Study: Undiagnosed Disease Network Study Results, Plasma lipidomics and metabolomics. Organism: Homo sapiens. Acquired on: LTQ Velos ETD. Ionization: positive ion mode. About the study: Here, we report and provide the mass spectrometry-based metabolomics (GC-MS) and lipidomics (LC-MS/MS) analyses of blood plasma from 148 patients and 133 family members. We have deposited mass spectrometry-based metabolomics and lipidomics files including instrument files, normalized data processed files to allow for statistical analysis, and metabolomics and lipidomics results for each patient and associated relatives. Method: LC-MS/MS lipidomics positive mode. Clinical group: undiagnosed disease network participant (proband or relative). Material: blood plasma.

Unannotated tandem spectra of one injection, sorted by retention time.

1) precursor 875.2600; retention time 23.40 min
692.4851[100.0] 815.5568[20.0] 816.4648[19.8] 835.6523[17.1] 639.3237[10.1] 856.7733[8.1] 836.5623[7.3] 844.1844[2.9] 638.5096[2.3]

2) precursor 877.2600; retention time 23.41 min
184.0730[100.0] 694.5402[35.2] 693.5425[30.6] 692.5360[4.3] 185.0766[3.8] 124.9990[2.5] 104.1062[2.3] 664.5322[2.1]

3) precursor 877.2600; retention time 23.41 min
694.5799[100.0] 693.5211[94.9] 183.9546[13.2] 692.5155[11.8] 817.6030[11.2] 818.5459[10.8] 859.7375[7.4] 640.3332[4.1] 867.9188[3.9] 641.3475[3.6]

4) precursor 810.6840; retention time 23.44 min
627.5875[100.0] 626.5841[76.1] 184.0733[69.0] 751.5806[51.3] 750.5771[33.8] 146.9818[20.4] 185.0768[3.1] 262.2522[3.0] 605.6062[2.2] 263.2555[2.1]

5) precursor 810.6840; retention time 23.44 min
750.6075[100.0] 751.5902[68.9] 792.6229[42.4] 630.6243[14.2] 626.6317[4.7] 629.6511[4.0] 627.6069[3.5] 184.0111[2.6] 648.6340[2.3]

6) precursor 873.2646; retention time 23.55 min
854.7049[100.0] 813.6250[77.1] 855.7599[43.2] 814.5810[41.5] 812.7347[28.2] 826.7841[19.6] 710.5814[16.1] 711.6851[16.1] 856.5906[12.6] 692.5844[8.5]

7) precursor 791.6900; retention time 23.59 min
184.0731[100.0] 185.0768[24.2] 667.6196[10.0] 186.0775[8.8] 666.6155[3.7] 124.9997[2.7]

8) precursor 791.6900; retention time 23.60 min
183.9629[100.0] 667.5628[38.5] 666.5734[37.4] 184.9870[26.5] 773.5754[13.2] 186.0099[9.8] 772.6799[4.1] 761.4827[2.2]

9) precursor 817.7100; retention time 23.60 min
184.0067[100.0] 185.0100[26.8] 799.6267[19.8] 186.0609[9.3] 761.5371[7.7] 798.6462[5.2] 757.7338[3.7] 800.6520[3.1] 693.7827[2.2] 801.6362[2.2]

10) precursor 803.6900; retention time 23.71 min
183.9657[100.0] 184.9475[21.1] 785.5864[15.9] 784.6038[13.4] 186.0357[5.1]

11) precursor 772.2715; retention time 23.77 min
221.0845[100.0] 225.0430[62.3] 149.0449[47.6] 281.0514[38.5] 239.0952[33.0] 299.0618[29.1] 295.1033[22.8] 207.0325[17.8] 147.0657[12.3] 355.0702[10.9]

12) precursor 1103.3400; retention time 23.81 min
237.0792[100.0] 238.0797[35.6] 239.0756[19.8] 223.0638[7.8] 311.0975[5.1] 163.0603[4.6] 240.0768[3.7] 207.0690[3.5] 281.0506[3.3] 312.0997[3.0]

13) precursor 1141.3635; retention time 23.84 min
901.5612[100.0] 927.7018[99.8] 1123.0560[90.8] 823.7967[61.4] 844.2054[56.8] 1005.6498[53.2] 659.2825[49.3] 693.5565[46.2] 1027.5350[41.3] 938.8826[41.0]

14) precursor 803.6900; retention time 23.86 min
184.0133[100.0] 185.0180[18.7] 785.6467[15.7] 784.6043[9.1] 185.9713[3.8]

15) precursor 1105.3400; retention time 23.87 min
237.0792[100.0] 238.0797[54.6] 239.0759[53.0] 240.0767[15.3] 223.0642[10.0] 163.0608[6.1] 225.0570[4.7] 311.0981[4.6] 207.0681[4.3] 312.0990[4.0]

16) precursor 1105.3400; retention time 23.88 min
1056.2186[100.0] 1055.5909[34.2] 834.1030[5.9] 236.9868[5.0] 1054.4884[4.8] 831.9948[4.2] 832.9957[4.1] 239.0321[2.7] 237.9869[2.5] 1042.1594[2.3]

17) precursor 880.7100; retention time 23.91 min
184.0291[100.0] 185.0492[21.5] 820.5941[15.0] 821.6047[9.9] 185.9901[6.4] 862.6586[5.6] 696.7163[4.3] 697.6633[4.2] 822.6614[4.0] 593.5698[3.0]

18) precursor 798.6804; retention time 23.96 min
780.6202[100.0] 618.5555[27.4] 636.5586[5.5]

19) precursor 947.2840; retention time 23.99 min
928.6453[100.0] 850.8813[51.7] 889.3021[42.3] 929.6441[38.9] 811.3466[38.8] 910.8329[37.3] 911.7624[37.0] 778.6318[34.2] 857.6682[32.5] 883.7656[30.1]

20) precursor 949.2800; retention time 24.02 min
931.9488[100.0] 846.4595[57.5] 818.6344[43.8] 891.6458[42.0] 913.6320[34.7] 899.6326[32.5] 549.6829[29.0] 863.8849[24.4] 612.6800[24.0] 889.5772[23.8]

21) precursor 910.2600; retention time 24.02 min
431.0669[100.0] 432.0481[62.1] 430.0891[50.6] 357.1146[47.4] 433.0197[44.0] 356.0776[40.5] 429.1736[40.2] 355.0858[34.7] 342.9956[32.8] 358.0548[19.6]

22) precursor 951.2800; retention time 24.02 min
548.5331[100.0] 891.6605[72.3] 932.6426[68.6] 933.7170[56.8] 892.5829[40.4] 866.6782[36.6] 919.5812[28.6] 897.6587[27.7] 494.5331[24.9] 890.7017[24.0]

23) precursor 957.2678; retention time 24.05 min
264.2685[100.0] 252.2685[13.3] 282.2789[12.1] 265.2719[9.9] 632.6337[6.1] 616.6395[6.0] 614.6239[3.2] 368.3872[2.4] 602.6243[2.4] 910.6591[2.2]

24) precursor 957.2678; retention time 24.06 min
614.5975[100.0] 632.5779[98.6] 264.2407[76.3] 615.5939[35.3] 633.6285[33.2] 616.6645[21.5] 265.2439[13.2] 794.6654[12.7] 938.6675[12.7] 617.7221[9.4]

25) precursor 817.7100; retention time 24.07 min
184.0037[100.0] 799.6755[33.4] 185.0350[29.2] 693.6589[9.5] 186.0060[8.7] 798.7313[5.5] 671.6437[3.8] 757.5690[3.0] 800.6368[2.8]

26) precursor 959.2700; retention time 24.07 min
940.6368[100.0] 941.7154[94.8] 616.5630[73.5] 634.5985[52.1] 823.6389[51.1] 264.1920[48.0] 615.5931[47.4] 265.2156[46.1] 898.6722[44.9] 899.5476[38.1]

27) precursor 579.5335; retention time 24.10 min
239.2127[100.0] 267.2240[80.5] 123.0210[20.2] 137.0312[19.8] 249.2471[16.9] 151.0334[11.7] 221.2508[11.1] 165.0892[10.6] 301.2238[7.5] 124.9960[7.0]

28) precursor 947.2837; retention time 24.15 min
928.5657[100.0] 929.6721[71.6] 708.3540[39.6] 883.5497[30.3] 911.4835[25.7] 886.5908[23.5] 709.2873[22.1] 877.0867[21.9] 887.6692[15.1] 811.7211[14.0]

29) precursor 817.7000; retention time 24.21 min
183.9623[100.0] 799.5898[27.6] 184.9563[24.5] 185.9743[8.5]

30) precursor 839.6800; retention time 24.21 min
780.6146[100.0] 656.6224[67.1] 655.6193[26.4] 839.6893[25.7] 779.6119[25.0] 654.6155[6.8] 146.9818[6.2]
